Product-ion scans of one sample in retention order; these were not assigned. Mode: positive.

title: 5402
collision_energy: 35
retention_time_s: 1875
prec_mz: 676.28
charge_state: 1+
productMz: [658.31, 657.31, 644.20, 643.33, 632.72, 631.59, 584.46, 577.57, 554.50, 553.14, 552.35, 535.42, 500.12, 482.03, 464.13, 251.90, 234.17, 216.24]
intensity: [55.57, 21.13, 21.68, 27.34, 16.86, 20.83, 6.90, 7.95, 8.39, 31.62, 15.09, 16.00, 100.00, 9.20, 9.77, 11.04, 27.91, 9.61]

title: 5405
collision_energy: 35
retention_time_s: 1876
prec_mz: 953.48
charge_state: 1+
productMz: [863.25, 820.17, 791.16, 773.07, 772.27, 755.19, 629.29, 615.13, 611.45, 597.10, 579.22, 567.17, 544.18, 543.29, 471.27, 453.27, 435.40, 395.47]
intensity: [5.36, 3.18, 2.61, 13.94, 2.95, 100.00, 2.92, 15.36, 10.80, 60.16, 14.22, 4.71, 2.74, 4.45, 3.10, 27.66, 11.76, 2.69]

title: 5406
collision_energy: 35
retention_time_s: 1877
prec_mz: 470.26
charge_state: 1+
productMz: [396.98, 382.07, 362.79, 345.00, 337.98, 327.06, 309.30, 303.92, 303.12, 285.03, 283.19, 282.06, 249.00, 248.06, 231.01, 213.01, 181.12, 159.81]
intensity: [3.37, 2.14, 100.00, 18.73, 2.12, 32.08, 6.96, 26.20, 10.57, 2.22, 4.69, 1.93, 25.83, 7.71, 23.12, 2.70, 1.77, 2.06]

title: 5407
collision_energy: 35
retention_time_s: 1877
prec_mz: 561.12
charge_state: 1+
productMz: [543.13, 529.23, 525.06, 517.31, 515.01, 479.23, 439.17, 421.32, 379.13, 355.26, 337.19, 315.19, 313.12, 295.18, 285.19, 257.19]
intensity: [24.93, 2.13, 3.59, 2.46, 1.74, 1.29, 1.35, 1.71, 1.09, 11.42, 1.62, 3.51, 100.00, 73.73, 10.72, 6.07]

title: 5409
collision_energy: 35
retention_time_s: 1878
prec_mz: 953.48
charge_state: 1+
productMz: [936.52, 921.93, 865.37, 774.46, 773.52, 756.42, 755.58, 616.23, 615.13, 612.57, 611.58, 598.21, 597.20, 580.36, 579.26, 454.45, 453.41, 436.54]
intensity: [11.96, 11.35, 13.81, 11.35, 22.30, 82.47, 100.00, 8.68, 8.52, 10.22, 25.61, 61.52, 46.19, 14.54, 15.91, 14.76, 21.02, 12.48]

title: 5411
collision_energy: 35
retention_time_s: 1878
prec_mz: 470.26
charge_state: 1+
productMz: [397.16, 363.89, 362.92, 362.32, 361.68, 344.98, 328.20, 327.10, 321.09, 309.24, 305.02, 304.05, 303.31, 283.21, 282.14, 249.03, 248.22, 230.97]
intensity: [2.33, 3.85, 100.00, 21.74, 3.45, 18.68, 2.22, 33.03, 1.94, 5.22, 3.37, 22.49, 16.58, 4.35, 2.55, 29.00, 5.20, 24.08]

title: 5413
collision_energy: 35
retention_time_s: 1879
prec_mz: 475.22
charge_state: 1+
productMz: [417.24, 401.18, 387.31, 373.28, 361.23, 344.22, 343.23, 326.03, 289.22, 287.13, 272.22, 271.27, 244.16, 241.17, 214.13, 213.07, 196.11]
intensity: [73.93, 7.02, 14.84, 7.11, 1.56, 2.19, 26.64, 1.68, 3.36, 100.00, 2.51, 1.03, 1.26, 1.41, 12.52, 8.12, 1.34]

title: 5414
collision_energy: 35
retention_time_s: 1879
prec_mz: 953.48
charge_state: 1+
productMz: [935.16, 908.94, 865.44, 821.97, 793.41, 791.09, 755.28, 615.13, 611.22, 597.14, 579.36, 544.43, 453.34, 452.58, 435.33, 425.53, 407.63, 395.38]
intensity: [11.47, 7.05, 17.92, 13.70, 6.64, 16.64, 100.00, 13.17, 7.66, 71.14, 15.76, 6.46, 27.08, 6.77, 6.54, 7.01, 6.49, 6.70]

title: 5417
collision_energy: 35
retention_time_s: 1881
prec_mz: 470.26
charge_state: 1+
productMz: [396.97, 381.96, 363.92, 362.89, 362.28, 345.01, 327.09, 321.02, 309.16, 304.93, 303.97, 303.29, 283.29, 282.11, 249.03, 248.27, 231.13, 230.39]
intensity: [3.20, 2.69, 3.17, 100.00, 27.66, 16.80, 28.96, 1.95, 7.43, 2.42, 22.45, 15.97, 3.38, 2.18, 26.00, 6.31, 20.17, 3.09]

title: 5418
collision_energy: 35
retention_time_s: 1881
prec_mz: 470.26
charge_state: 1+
productMz: [453.30, 363.87, 363.11, 362.24, 346.13, 345.02, 328.07, 327.01, 310.17, 309.13, 305.01, 304.27, 303.38, 249.98, 248.94, 247.76, 232.05, 230.98]
intensity: [6.76, 100.00, 59.57, 8.12, 21.44, 9.05, 33.52, 11.85, 9.78, 8.16, 21.97, 20.21, 18.64, 18.29, 25.02, 4.31, 13.84, 22.55]

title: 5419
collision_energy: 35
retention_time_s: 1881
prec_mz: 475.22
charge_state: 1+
productMz: [417.24, 401.22, 387.26, 373.27, 361.24, 344.11, 343.20, 326.15, 289.20, 287.07, 272.16, 271.21, 244.17, 241.22, 214.15, 213.08, 196.18]
intensity: [73.97, 6.70, 14.05, 7.94, 1.73, 2.00, 23.03, 1.13, 2.91, 100.00, 2.07, 1.35, 1.07, 1.52, 11.70, 7.41, 1.26]

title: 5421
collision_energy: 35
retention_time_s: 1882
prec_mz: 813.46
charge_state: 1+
productMz: [794.55, 769.45, 650.42, 633.05, 615.45, 614.77, 597.42, 579.35, 457.30, 439.33, 421.46, 403.28, 399.39, 381.46, 365.27, 351.25, 283.25, 263.26]
intensity: [1.96, 2.66, 2.34, 17.04, 100.00, 10.71, 33.20, 9.19, 78.03, 58.30, 29.59, 3.97, 3.10, 4.16, 2.25, 4.41, 2.08, 2.03]

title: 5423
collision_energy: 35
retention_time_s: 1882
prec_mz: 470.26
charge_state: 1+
productMz: [396.93, 382.21, 363.89, 362.89, 362.25, 344.98, 338.21, 327.08, 309.25, 304.03, 303.25, 283.23, 282.24, 249.11, 248.24, 231.05, 213.14, 181.07]
intensity: [2.22, 1.67, 4.24, 100.00, 22.24, 17.31, 1.87, 27.32, 4.95, 23.55, 12.85, 3.13, 2.23, 22.73, 5.69, 23.47, 2.20, 1.84]

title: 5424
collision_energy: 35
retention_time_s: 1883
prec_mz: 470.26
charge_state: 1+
productMz: [427.40, 381.36, 363.91, 362.98, 346.26, 345.20, 328.17, 327.15, 310.27, 304.88, 303.77, 283.29, 282.27, 250.12, 249.01, 247.93, 232.11, 231.04]
intensity: [7.84, 3.69, 100.00, 58.20, 23.21, 8.92, 32.15, 19.91, 7.90, 31.23, 28.05, 5.03, 4.66, 19.71, 32.67, 8.84, 14.90, 16.27]

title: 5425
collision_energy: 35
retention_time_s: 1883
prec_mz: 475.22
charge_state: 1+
productMz: [417.30, 401.24, 387.26, 373.28, 361.30, 344.14, 343.17, 326.02, 289.15, 287.11, 272.10, 241.14, 214.13, 213.08, 196.15]
intensity: [73.97, 6.85, 15.52, 7.50, 1.59, 2.22, 26.10, 1.43, 3.42, 100.00, 3.07, 1.71, 11.77, 7.92, 1.29]

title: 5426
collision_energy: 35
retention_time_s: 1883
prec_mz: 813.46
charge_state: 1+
productMz: [794.67, 724.72, 651.04, 632.99, 615.95, 615.26, 597.40, 579.60, 561.46, 474.66, 457.34, 439.34, 421.51, 403.44, 381.39, 365.27, 351.22, 287.16]
intensity: [4.34, 1.28, 4.92, 17.65, 2.03, 100.00, 27.44, 6.54, 2.37, 2.66, 74.22, 46.83, 23.51, 2.82, 5.00, 1.74, 3.08, 1.61]

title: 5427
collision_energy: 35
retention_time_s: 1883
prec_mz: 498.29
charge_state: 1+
productMz: [410.12, 367.05, 362.81, 321.06, 314.37, 310.12, 309.34, 304.04, 303.29, 295.13, 292.20, 286.14, 249.13, 248.05, 237.14, 231.08, 230.00, 219.16]
intensity: [31.69, 5.86, 7.45, 6.27, 5.93, 53.76, 13.54, 100.00, 29.59, 6.85, 38.18, 12.13, 12.12, 21.28, 10.22, 6.70, 6.53, 8.68]

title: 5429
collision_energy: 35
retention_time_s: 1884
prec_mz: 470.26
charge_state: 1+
productMz: [397.04, 381.92, 380.29, 363.90, 362.80, 344.98, 328.14, 327.06, 321.01, 309.26, 304.02, 303.33, 285.19, 283.16, 282.07, 248.94, 247.79, 231.02]
intensity: [1.82, 1.36, 1.81, 4.85, 100.00, 16.04, 1.93, 22.09, 1.57, 5.11, 16.85, 13.70, 2.92, 3.01, 1.72, 24.98, 3.65, 16.91]

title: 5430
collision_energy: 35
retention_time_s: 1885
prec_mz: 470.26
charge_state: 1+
productMz: [453.21, 427.44, 363.84, 362.88, 346.08, 345.18, 328.13, 327.27, 310.12, 305.05, 304.31, 303.27, 284.15, 250.14, 248.99, 247.72, 231.98, 230.93]
intensity: [3.63, 4.72, 100.00, 48.68, 16.66, 7.65, 27.54, 11.48, 7.74, 12.88, 23.45, 7.20, 5.85, 14.97, 29.15, 4.40, 12.93, 18.97]

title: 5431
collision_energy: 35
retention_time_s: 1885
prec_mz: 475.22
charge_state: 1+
productMz: [417.18, 401.18, 387.33, 373.35, 361.26, 344.13, 343.23, 326.02, 289.19, 287.13, 272.07, 271.10, 244.09, 241.23, 214.13, 213.13, 196.16]
intensity: [69.68, 7.39, 15.37, 7.49, 1.37, 2.84, 26.05, 1.81, 2.89, 100.00, 3.05, 1.34, 1.19, 1.72, 10.41, 7.45, 1.07]

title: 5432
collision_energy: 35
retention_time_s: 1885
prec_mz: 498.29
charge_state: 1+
productMz: [410.09, 391.09, 366.04, 362.81, 314.30, 313.35, 310.13, 309.36, 303.85, 303.14, 292.14, 286.08, 249.09, 247.91, 236.86, 231.15, 219.15, 199.97]
intensity: [37.30, 6.39, 6.16, 6.08, 6.45, 5.51, 52.20, 15.59, 100.00, 24.30, 35.35, 5.64, 11.05, 24.28, 9.88, 6.74, 8.27, 5.94]

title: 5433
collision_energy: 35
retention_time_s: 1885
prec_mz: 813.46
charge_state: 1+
productMz: [769.61, 753.51, 650.35, 633.08, 615.41, 614.70, 597.48, 596.79, 579.33, 474.14, 457.23, 439.38, 438.69, 421.46, 409.27, 365.28, 351.24, 263.18]
intensity: [4.82, 2.55, 2.74, 30.59, 100.00, 9.50, 32.64, 2.22, 8.28, 2.65, 81.10, 52.98, 5.24, 30.59, 2.42, 3.00, 4.06, 2.19]

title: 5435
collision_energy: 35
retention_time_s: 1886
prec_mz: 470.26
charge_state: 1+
productMz: [396.93, 381.99, 363.91, 362.94, 362.27, 345.03, 327.09, 321.17, 309.13, 305.00, 303.87, 303.15, 283.16, 282.02, 249.01, 248.24, 230.98, 213.13]
intensity: [2.14, 2.94, 3.99, 100.00, 20.57, 16.89, 24.49, 2.69, 4.54, 3.05, 25.15, 13.22, 3.99, 2.05, 27.47, 4.37, 17.81, 2.25]

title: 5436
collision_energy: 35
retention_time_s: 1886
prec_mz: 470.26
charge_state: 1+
productMz: [453.28, 397.29, 363.88, 363.06, 362.29, 346.05, 345.20, 328.13, 327.00, 310.21, 304.89, 304.07, 303.25, 284.19, 249.99, 248.87, 232.06, 231.10]
intensity: [5.13, 5.02, 100.00, 37.11, 7.51, 18.66, 7.34, 38.92, 5.12, 8.26, 26.98, 21.75, 10.54, 5.30, 13.92, 30.88, 8.97, 16.44]

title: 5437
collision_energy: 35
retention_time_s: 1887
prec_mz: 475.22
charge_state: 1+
productMz: [457.48, 417.26, 401.25, 387.30, 373.32, 353.32, 344.18, 343.21, 325.95, 289.25, 287.13, 272.10, 271.05, 244.16, 241.25, 214.16, 213.19, 196.19]
intensity: [1.17, 77.88, 7.18, 15.49, 7.40, 1.19, 3.05, 24.18, 1.28, 2.70, 100.00, 3.11, 1.62, 1.65, 1.82, 10.59, 8.81, 1.38]

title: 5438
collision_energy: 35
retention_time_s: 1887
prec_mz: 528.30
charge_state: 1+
productMz: [510.63, 496.31, 493.11, 437.24, 420.82, 420.22, 403.14, 385.08, 379.13, 363.11, 361.10, 324.96, 307.01, 288.96, 283.14, 271.08, 205.02, 163.03]
intensity: [27.91, 8.19, 48.12, 11.69, 14.14, 6.74, 69.24, 15.44, 6.60, 6.12, 11.60, 10.03, 100.00, 24.30, 9.23, 7.20, 9.17, 16.06]

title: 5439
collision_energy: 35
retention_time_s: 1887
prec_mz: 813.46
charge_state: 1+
productMz: [795.40, 780.98, 769.63, 727.65, 725.47, 690.55, 650.89, 633.03, 615.24, 597.45, 596.54, 579.58, 474.09, 457.47, 456.72, 439.45, 438.80, 421.39]
intensity: [12.61, 8.23, 5.32, 4.74, 4.69, 4.29, 6.24, 36.69, 100.00, 23.36, 5.48, 13.01, 4.36, 76.27, 14.56, 67.63, 6.57, 36.79]

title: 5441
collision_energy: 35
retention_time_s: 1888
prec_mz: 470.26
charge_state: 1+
productMz: [397.07, 382.14, 363.95, 362.88, 362.22, 361.28, 345.00, 327.07, 309.31, 303.89, 303.12, 283.27, 282.06, 249.01, 247.90, 231.05, 213.03, 204.78]
intensity: [2.61, 1.96, 3.35, 100.00, 14.38, 1.85, 16.28, 24.71, 3.76, 23.14, 12.88, 2.61, 1.99, 25.63, 3.88, 21.67, 2.81, 1.67]

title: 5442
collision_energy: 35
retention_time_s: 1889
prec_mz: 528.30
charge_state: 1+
productMz: [510.95, 510.26, 496.24, 493.17, 454.92, 436.95, 420.65, 403.14, 385.28, 361.12, 325.22, 307.07, 288.95, 283.30, 270.90, 259.16, 204.93, 163.06]
intensity: [10.67, 20.67, 8.22, 53.61, 8.13, 16.67, 22.18, 100.00, 12.40, 12.95, 9.57, 83.79, 31.42, 12.55, 8.69, 6.48, 10.31, 14.20]

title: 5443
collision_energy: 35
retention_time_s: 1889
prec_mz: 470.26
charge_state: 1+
productMz: [453.20, 429.96, 427.31, 363.89, 363.09, 362.28, 346.11, 328.13, 327.11, 309.40, 304.96, 304.18, 303.44, 284.09, 250.06, 248.98, 232.12, 231.04]
intensity: [15.94, 7.49, 10.28, 100.00, 41.63, 11.29, 24.08, 29.71, 11.49, 5.80, 21.68, 23.83, 16.58, 6.57, 21.20, 25.07, 13.23, 20.24]

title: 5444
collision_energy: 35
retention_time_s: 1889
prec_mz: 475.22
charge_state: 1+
productMz: [457.26, 417.32, 411.09, 401.22, 387.25, 385.25, 373.34, 367.18, 361.19, 354.25, 353.20, 344.09, 343.20, 289.21, 287.10, 272.14, 214.06, 213.21]
intensity: [2.81, 66.70, 2.47, 7.28, 16.65, 2.46, 7.35, 2.17, 2.15, 2.75, 2.13, 2.80, 21.11, 3.67, 100.00, 2.85, 11.68, 7.89]

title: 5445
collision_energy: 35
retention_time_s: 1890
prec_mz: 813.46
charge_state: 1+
productMz: [796.94, 795.45, 769.56, 767.22, 753.25, 750.14, 679.78, 651.52, 632.97, 615.22, 597.18, 579.57, 565.13, 457.32, 449.11, 439.51, 438.56, 421.45]
intensity: [7.48, 11.32, 17.74, 14.98, 5.76, 5.38, 5.09, 6.25, 21.29, 100.00, 32.32, 10.41, 10.39, 70.21, 7.71, 40.14, 5.67, 15.33]

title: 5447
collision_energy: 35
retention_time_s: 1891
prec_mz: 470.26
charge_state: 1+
productMz: [451.33, 396.97, 362.86, 361.46, 345.16, 344.56, 327.08, 320.92, 309.28, 303.73, 302.73, 283.24, 282.15, 249.01, 247.75, 231.00, 213.09, 181.11]
intensity: [2.42, 3.10, 100.00, 2.32, 20.21, 2.95, 24.84, 2.48, 3.55, 33.76, 2.11, 2.55, 2.94, 27.29, 3.70, 19.02, 2.35, 2.40]

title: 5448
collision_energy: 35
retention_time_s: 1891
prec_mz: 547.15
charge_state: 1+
productMz: [529.20, 528.56, 511.13, 503.29, 501.17, 407.16, 365.27, 341.11, 299.21, 281.23, 271.28, 243.15]
intensity: [16.88, 1.70, 3.46, 1.01, 2.64, 2.27, 1.06, 9.44, 100.00, 59.42, 7.80, 6.33]

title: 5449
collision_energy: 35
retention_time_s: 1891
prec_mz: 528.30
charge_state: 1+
productMz: [510.57, 509.69, 496.25, 493.20, 492.53, 485.37, 454.64, 437.07, 420.61, 403.20, 385.12, 324.75, 323.24, 307.16, 306.32, 289.20, 283.13, 207.26]
intensity: [33.57, 17.93, 27.00, 53.12, 15.78, 16.43, 17.36, 20.61, 25.88, 97.95, 14.06, 24.83, 18.55, 100.00, 15.26, 26.76, 16.47, 14.61]

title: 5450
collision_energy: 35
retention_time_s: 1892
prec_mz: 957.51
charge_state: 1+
productMz: [939.68, 939.05, 924.77, 913.78, 911.66, 811.16, 795.78, 777.26, 755.52, 679.71, 649.35, 595.09, 587.44, 517.59, 455.28, 339.31, 297.40, 286.01]
intensity: [68.70, 56.40, 30.15, 71.78, 31.69, 100.00, 60.40, 34.72, 26.90, 34.16, 26.00, 20.26, 20.17, 27.05, 58.40, 25.49, 46.29, 20.29]

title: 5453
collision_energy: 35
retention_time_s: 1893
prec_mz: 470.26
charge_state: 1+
productMz: [453.13, 451.48, 396.86, 362.79, 345.04, 337.83, 327.05, 320.98, 309.25, 304.99, 303.98, 303.26, 283.17, 248.98, 248.06, 230.91, 213.01, 204.89]
intensity: [4.68, 4.35, 4.79, 100.00, 56.05, 2.87, 33.23, 2.88, 8.01, 3.17, 35.96, 20.86, 4.71, 34.40, 4.91, 26.39, 2.98, 5.91]

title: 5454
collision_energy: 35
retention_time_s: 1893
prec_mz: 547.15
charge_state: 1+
productMz: [529.13, 510.96, 501.25, 483.22, 407.15, 341.15, 299.11, 281.14, 271.16, 243.16]
intensity: [20.90, 3.11, 1.80, 1.09, 1.96, 7.30, 100.00, 64.26, 8.32, 6.08]

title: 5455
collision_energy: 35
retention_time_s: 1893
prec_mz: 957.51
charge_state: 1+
productMz: [939.31, 918.14, 913.56, 871.84, 827.56, 811.16, 802.25, 795.13, 783.52, 759.53, 731.44, 644.67, 630.85, 556.68, 555.74, 516.63, 455.21, 358.96]
intensity: [36.52, 20.00, 60.11, 28.52, 35.28, 52.83, 16.93, 100.00, 16.74, 36.16, 23.50, 44.53, 19.23, 35.28, 28.34, 23.79, 43.85, 19.81]

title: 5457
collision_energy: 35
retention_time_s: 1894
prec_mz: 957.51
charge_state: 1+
productMz: [948.88, 940.63, 929.95, 913.63, 827.23, 812.28, 793.63, 733.76, 722.99, 676.41, 659.93, 651.25, 632.10, 620.22, 558.37, 556.39, 456.37, 437.19]
intensity: [60.69, 66.16, 66.16, 36.62, 60.30, 68.80, 40.28, 43.02, 100.00, 42.19, 47.41, 54.00, 60.21, 35.16, 64.26, 40.84, 47.02, 56.69]

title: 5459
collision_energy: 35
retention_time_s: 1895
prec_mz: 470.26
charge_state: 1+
productMz: [452.60, 396.86, 382.01, 378.90, 362.89, 362.24, 345.03, 327.05, 320.98, 309.16, 305.00, 303.90, 303.05, 282.23, 248.97, 248.06, 231.04, 204.99]
intensity: [5.36, 8.54, 6.75, 7.79, 94.87, 16.80, 100.00, 51.95, 5.20, 10.06, 5.62, 61.38, 21.24, 6.01, 46.58, 8.58, 34.77, 9.31]

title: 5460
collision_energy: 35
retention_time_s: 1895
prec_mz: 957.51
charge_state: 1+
productMz: [939.57, 938.65, 918.99, 913.33, 880.89, 811.37, 810.76, 795.34, 749.28, 713.43, 701.43, 631.03, 619.08, 613.03, 556.00, 473.63, 455.57, 437.30]
intensity: [70.70, 29.37, 42.16, 43.87, 40.11, 33.15, 45.51, 37.08, 49.17, 56.01, 33.81, 100.00, 71.73, 94.34, 37.57, 46.85, 61.38, 46.88]

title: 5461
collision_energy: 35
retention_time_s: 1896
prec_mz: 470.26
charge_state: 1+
productMz: [453.27, 397.96, 363.85, 362.90, 346.25, 345.35, 328.12, 327.24, 310.25, 305.02, 304.24, 303.37, 250.00, 249.07, 248.16, 232.08, 231.01, 205.95]
intensity: [12.28, 8.89, 100.00, 46.36, 89.36, 69.38, 62.40, 32.18, 21.46, 45.34, 70.51, 18.51, 29.47, 40.58, 11.09, 27.32, 28.05, 12.38]

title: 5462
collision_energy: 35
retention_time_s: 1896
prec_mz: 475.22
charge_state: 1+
productMz: [417.24, 401.27, 387.24, 373.33, 344.13, 343.18, 326.06, 289.25, 287.12, 272.12, 241.13, 214.09, 213.08, 196.10]
intensity: [60.89, 2.52, 12.96, 9.46, 3.76, 25.59, 1.34, 1.55, 100.00, 1.54, 1.92, 12.34, 6.20, 1.30]

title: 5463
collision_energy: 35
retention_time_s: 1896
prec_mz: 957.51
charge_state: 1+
productMz: [939.91, 913.67, 896.21, 868.32, 826.53, 812.23, 811.35, 795.08, 767.24, 765.50, 709.50, 693.31, 637.39, 614.31, 604.46, 596.26, 506.80, 439.05]
intensity: [36.16, 69.58, 31.71, 36.50, 30.10, 100.00, 60.30, 32.18, 27.76, 38.18, 30.59, 35.13, 28.12, 61.52, 30.42, 29.30, 36.13, 35.16]

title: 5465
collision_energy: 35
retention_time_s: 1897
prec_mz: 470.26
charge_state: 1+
productMz: [396.97, 379.02, 362.89, 362.14, 346.05, 345.05, 327.01, 321.01, 309.08, 303.93, 303.14, 283.22, 282.18, 249.01, 247.97, 231.03, 204.86, 199.11]
intensity: [9.06, 7.04, 84.08, 15.62, 4.64, 100.00, 45.75, 9.44, 9.38, 53.91, 27.91, 5.33, 6.11, 44.73, 12.60, 33.72, 10.10, 4.58]

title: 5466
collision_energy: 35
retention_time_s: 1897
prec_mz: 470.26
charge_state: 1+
productMz: [397.81, 379.95, 363.90, 362.84, 346.08, 345.30, 328.18, 327.30, 310.29, 305.06, 304.15, 303.40, 250.08, 249.01, 248.00, 232.10, 231.02, 205.87]
intensity: [10.38, 11.14, 100.00, 36.11, 89.11, 41.28, 39.04, 21.35, 15.08, 57.71, 37.55, 22.53, 30.96, 45.00, 11.61, 24.19, 26.78, 9.21]

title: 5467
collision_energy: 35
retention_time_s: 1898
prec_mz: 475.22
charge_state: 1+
productMz: [417.24, 401.27, 387.26, 373.27, 344.08, 343.21, 326.08, 289.13, 287.15, 272.02, 241.18, 214.09, 213.08, 196.08]
intensity: [59.13, 3.45, 13.18, 10.62, 3.63, 28.27, 1.29, 1.16, 100.00, 1.43, 2.17, 12.37, 6.51, 1.39]

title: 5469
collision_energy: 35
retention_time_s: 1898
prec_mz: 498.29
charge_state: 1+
productMz: [481.11, 410.19, 395.16, 363.01, 335.10, 310.29, 309.56, 303.98, 303.27, 292.22, 286.24, 285.61, 249.06, 248.08, 247.37, 237.10, 219.06, 199.80]
intensity: [11.41, 33.86, 6.75, 6.16, 10.82, 47.29, 18.87, 100.00, 29.22, 37.89, 6.99, 9.30, 14.59, 18.81, 9.02, 12.30, 10.49, 6.75]

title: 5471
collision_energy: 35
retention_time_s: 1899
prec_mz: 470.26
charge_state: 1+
productMz: [396.89, 362.84, 362.18, 345.03, 344.40, 327.04, 320.98, 309.27, 304.05, 303.31, 285.21, 283.13, 248.98, 247.90, 230.99, 204.83, 199.15, 181.14]
intensity: [6.84, 97.71, 7.46, 100.00, 6.12, 42.63, 6.57, 7.79, 41.50, 35.60, 5.19, 6.74, 52.78, 9.61, 35.72, 9.26, 5.09, 5.74]

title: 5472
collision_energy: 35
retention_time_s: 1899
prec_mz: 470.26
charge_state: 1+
productMz: [397.93, 363.93, 362.89, 346.18, 345.04, 328.13, 327.23, 310.29, 305.02, 304.23, 303.38, 250.10, 248.96, 248.14, 232.00, 230.96, 205.94, 204.79]
intensity: [9.75, 68.55, 28.00, 100.00, 27.86, 47.88, 8.51, 7.14, 39.38, 53.86, 22.78, 27.37, 38.13, 7.33, 12.52, 23.84, 6.06, 7.34]

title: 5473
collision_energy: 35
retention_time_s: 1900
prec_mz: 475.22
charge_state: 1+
productMz: [417.31, 401.19, 387.23, 373.30, 344.14, 343.21, 326.05, 289.10, 287.12, 272.12, 241.22, 214.17, 213.07, 196.15]
intensity: [63.38, 4.56, 13.40, 9.94, 2.38, 27.73, 1.46, 1.43, 100.00, 1.14, 1.52, 12.02, 7.17, 1.84]

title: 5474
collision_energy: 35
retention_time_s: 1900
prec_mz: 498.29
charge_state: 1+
productMz: [410.21, 395.20, 366.08, 310.08, 309.23, 303.88, 303.15, 294.83, 292.06, 285.90, 249.14, 248.07, 247.44, 236.86, 219.14, 215.89, 200.11, 159.89]
intensity: [27.69, 7.21, 5.90, 54.49, 15.38, 100.00, 16.20, 10.74, 35.55, 16.37, 13.81, 15.48, 7.46, 12.76, 10.72, 5.00, 7.44, 8.36]

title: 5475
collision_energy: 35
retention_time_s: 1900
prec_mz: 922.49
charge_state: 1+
productMz: [890.86, 878.47, 877.27, 876.62, 862.61, 836.32, 835.53, 833.27, 791.09, 789.65, 771.05, 703.07, 617.86, 434.45, 433.26, 423.40, 417.49, 399.52]
intensity: [9.63, 12.32, 29.86, 7.79, 41.14, 11.80, 19.38, 13.26, 23.24, 100.00, 18.70, 70.56, 13.23, 2.72, 25.05, 23.24, 9.63, 22.77]

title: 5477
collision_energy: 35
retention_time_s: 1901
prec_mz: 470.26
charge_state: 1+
productMz: [396.99, 378.81, 363.99, 362.78, 346.04, 345.05, 327.02, 320.97, 309.21, 303.92, 303.13, 285.14, 282.27, 249.02, 247.90, 230.99, 204.85, 181.20]
intensity: [6.61, 5.73, 5.28, 96.44, 6.18, 100.00, 37.77, 4.17, 11.25, 62.70, 22.57, 5.56, 5.95, 47.14, 7.34, 30.13, 12.15, 4.17]

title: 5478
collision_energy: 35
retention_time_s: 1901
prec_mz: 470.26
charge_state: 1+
productMz: [379.84, 363.95, 362.91, 346.09, 345.04, 328.14, 327.02, 310.10, 305.00, 304.14, 303.23, 284.20, 282.15, 250.00, 248.98, 247.96, 231.98, 231.02]
intensity: [10.55, 98.93, 36.87, 100.00, 37.35, 54.69, 15.80, 14.88, 55.08, 51.66, 19.98, 9.95, 8.38, 23.91, 47.95, 13.78, 20.98, 35.21]

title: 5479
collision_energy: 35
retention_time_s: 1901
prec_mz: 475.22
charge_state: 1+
productMz: [417.20, 401.25, 387.25, 373.33, 344.11, 343.17, 325.92, 289.15, 287.13, 271.97, 241.24, 214.04, 213.11, 196.16]
intensity: [55.86, 3.45, 13.61, 9.80, 3.09, 22.80, 1.20, 1.50, 100.00, 1.57, 1.98, 12.49, 6.70, 1.35]

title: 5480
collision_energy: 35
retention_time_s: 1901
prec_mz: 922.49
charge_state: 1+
productMz: [904.50, 886.34, 879.40, 878.32, 860.08, 823.43, 821.80, 796.83, 791.20, 787.46, 728.48, 678.97, 678.18, 593.22, 509.48, 497.02, 433.34, 375.28]
intensity: [87.06, 21.20, 48.51, 28.78, 34.67, 41.36, 40.43, 10.85, 40.62, 41.24, 31.86, 20.52, 18.77, 17.96, 17.91, 12.01, 100.00, 24.15]

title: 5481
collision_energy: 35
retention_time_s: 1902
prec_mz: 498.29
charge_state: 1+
productMz: [410.12, 367.11, 362.78, 310.05, 309.29, 303.98, 303.37, 295.07, 292.17, 286.03, 248.99, 247.86, 237.07, 236.44, 219.15, 205.05, 159.92, 142.04]
intensity: [30.40, 7.92, 4.61, 65.72, 16.85, 100.00, 52.93, 10.50, 46.53, 13.06, 13.75, 25.20, 8.70, 7.43, 9.32, 5.29, 5.09, 8.01]

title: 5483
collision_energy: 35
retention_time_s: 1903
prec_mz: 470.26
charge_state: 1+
productMz: [396.89, 378.93, 362.82, 345.04, 327.02, 321.09, 309.30, 303.90, 303.19, 285.11, 283.23, 282.09, 249.00, 248.01, 230.98, 204.96, 201.12, 199.05]
intensity: [9.18, 8.15, 96.00, 100.00, 42.63, 4.28, 8.80, 52.05, 31.84, 5.46, 5.75, 4.49, 44.36, 10.16, 35.91, 9.30, 4.76, 4.87]

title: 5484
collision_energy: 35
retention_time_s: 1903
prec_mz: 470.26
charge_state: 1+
productMz: [453.25, 397.89, 363.99, 363.20, 346.15, 345.27, 328.03, 327.09, 310.28, 304.90, 303.99, 303.14, 250.14, 248.98, 248.01, 232.07, 230.97, 206.10]
intensity: [8.72, 13.16, 66.31, 63.04, 100.00, 53.03, 54.44, 20.45, 16.28, 60.50, 56.98, 15.88, 25.93, 58.15, 18.16, 21.77, 35.62, 8.59]

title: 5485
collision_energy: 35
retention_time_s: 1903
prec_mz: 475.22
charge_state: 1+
productMz: [417.26, 401.30, 387.31, 373.36, 344.09, 343.20, 289.09, 287.12, 271.88, 241.26, 214.09, 213.17, 196.17]
intensity: [56.59, 2.91, 13.56, 10.18, 3.63, 24.67, 1.44, 100.00, 1.30, 2.26, 11.22, 6.99, 1.32]

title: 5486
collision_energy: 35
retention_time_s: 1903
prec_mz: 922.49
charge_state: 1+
productMz: [922.10, 905.04, 904.22, 878.55, 863.53, 839.01, 833.03, 791.16, 790.22, 760.86, 760.17, 673.44, 501.32, 497.49, 494.29, 443.25, 433.47, 352.23]
intensity: [36.16, 25.61, 55.62, 65.92, 38.96, 17.93, 16.31, 61.82, 93.70, 46.88, 39.97, 53.47, 18.85, 35.03, 26.17, 61.28, 100.00, 50.98]

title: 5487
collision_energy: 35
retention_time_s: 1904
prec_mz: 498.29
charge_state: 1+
productMz: [410.10, 395.18, 367.12, 321.12, 310.18, 309.19, 304.03, 303.33, 295.09, 292.09, 285.87, 249.08, 247.90, 236.95, 219.04, 200.11, 160.10, 142.11]
intensity: [32.10, 5.68, 7.90, 5.49, 54.93, 19.62, 100.00, 30.08, 6.92, 39.87, 16.70, 15.42, 25.59, 10.96, 12.73, 9.31, 5.25, 5.39]

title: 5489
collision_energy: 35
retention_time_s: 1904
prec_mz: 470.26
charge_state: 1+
productMz: [382.07, 378.71, 362.80, 345.05, 327.06, 321.15, 309.18, 304.92, 303.99, 303.25, 285.11, 283.28, 282.16, 249.08, 248.21, 231.08, 205.03, 201.02]
intensity: [4.49, 9.83, 100.00, 96.09, 34.55, 5.70, 14.58, 4.64, 44.97, 33.25, 6.41, 7.84, 4.85, 38.53, 9.84, 29.57, 10.38, 4.69]

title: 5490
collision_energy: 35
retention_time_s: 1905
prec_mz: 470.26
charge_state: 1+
productMz: [397.95, 363.76, 362.91, 346.05, 345.21, 328.12, 327.13, 310.34, 304.94, 304.07, 303.17, 250.06, 249.08, 248.17, 232.06, 231.01, 205.87, 204.82]
intensity: [11.87, 89.94, 38.45, 100.00, 56.35, 41.70, 26.68, 15.38, 56.10, 50.15, 22.27, 28.49, 55.96, 10.21, 24.66, 17.96, 11.88, 9.97]

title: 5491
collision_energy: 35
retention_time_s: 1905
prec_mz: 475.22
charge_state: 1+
productMz: [417.31, 401.22, 387.30, 373.29, 344.24, 343.24, 326.09, 287.14, 272.26, 241.17, 214.11, 213.08, 196.14]
intensity: [57.76, 2.67, 13.57, 7.75, 2.67, 26.37, 1.60, 100.00, 1.08, 1.69, 12.62, 6.48, 1.43]

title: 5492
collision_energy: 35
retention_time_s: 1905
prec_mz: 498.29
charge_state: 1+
productMz: [410.26, 396.34, 395.34, 367.16, 310.09, 309.06, 304.06, 303.42, 295.08, 292.04, 286.28, 285.63, 249.11, 248.01, 236.91, 231.19, 219.10, 142.03]
intensity: [41.14, 8.60, 7.24, 9.32, 79.74, 23.62, 100.00, 37.87, 9.50, 43.58, 8.52, 15.26, 20.09, 25.02, 15.89, 8.44, 11.00, 9.05]

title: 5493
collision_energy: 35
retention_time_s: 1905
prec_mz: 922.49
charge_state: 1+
productMz: [922.09, 903.87, 890.50, 878.56, 863.73, 826.54, 821.48, 792.95, 790.06, 772.46, 726.16, 679.28, 677.81, 656.17, 639.47, 433.46, 421.38, 378.19]
intensity: [47.49, 60.06, 22.99, 92.29, 31.93, 26.59, 45.09, 22.99, 100.00, 31.08, 22.49, 27.71, 34.06, 21.15, 21.04, 37.26, 24.16, 21.79]

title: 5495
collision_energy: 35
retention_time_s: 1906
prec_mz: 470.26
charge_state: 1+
productMz: [397.11, 379.04, 362.80, 346.03, 345.04, 327.10, 321.04, 309.30, 304.04, 303.39, 283.08, 282.05, 248.98, 247.98, 231.07, 205.00, 199.13, 142.00]
intensity: [10.39, 7.46, 100.00, 4.70, 86.18, 39.70, 5.69, 9.80, 47.83, 34.96, 6.57, 4.70, 42.46, 9.56, 37.52, 10.22, 5.10, 4.84]

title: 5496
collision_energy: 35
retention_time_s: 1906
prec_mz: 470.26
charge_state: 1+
productMz: [398.03, 363.96, 363.30, 362.64, 346.15, 345.07, 328.18, 327.26, 310.28, 304.93, 304.09, 303.26, 286.26, 250.06, 248.96, 247.91, 232.14, 231.03]
intensity: [13.37, 87.74, 10.65, 28.42, 100.00, 38.70, 43.04, 28.15, 14.39, 48.49, 49.71, 18.57, 8.95, 24.91, 48.00, 14.00, 19.76, 31.32]

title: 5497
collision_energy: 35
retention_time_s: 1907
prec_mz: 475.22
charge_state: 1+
productMz: [417.37, 401.27, 387.32, 373.28, 344.17, 343.19, 326.07, 287.13, 241.12, 214.18, 213.01, 196.09]
intensity: [64.65, 3.49, 14.00, 10.20, 2.97, 26.59, 1.67, 100.00, 2.22, 14.62, 7.12, 2.06]

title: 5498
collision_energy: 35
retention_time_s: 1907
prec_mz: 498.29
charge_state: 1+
productMz: [410.23, 396.35, 395.43, 365.16, 322.23, 314.21, 313.19, 310.18, 309.19, 304.04, 303.35, 292.16, 285.95, 249.02, 247.96, 237.07, 219.15, 159.92]
intensity: [39.97, 18.58, 12.08, 9.03, 9.58, 9.33, 10.05, 69.29, 32.59, 100.00, 42.04, 41.53, 12.51, 15.32, 30.40, 11.50, 8.00, 8.92]

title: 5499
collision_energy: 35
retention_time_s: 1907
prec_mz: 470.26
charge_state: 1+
productMz: [409.16, 364.86, 363.73, 346.98, 346.17, 345.18, 329.21, 328.27, 327.04, 305.98, 305.09, 304.03, 251.08, 250.14, 249.08, 233.02, 232.00, 231.07]
intensity: [10.82, 96.63, 27.91, 100.00, 29.83, 22.06, 31.86, 21.35, 18.60, 39.38, 42.31, 32.37, 21.57, 17.30, 19.60, 27.78, 16.48, 19.02]

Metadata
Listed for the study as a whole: Medicago truncatula, blank sample
Instrument: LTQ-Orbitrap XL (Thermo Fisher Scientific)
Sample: tissue: shoot; organism: Medicago truncatula; cultivar: Jemalong A17; treatment: Unlabeled
Data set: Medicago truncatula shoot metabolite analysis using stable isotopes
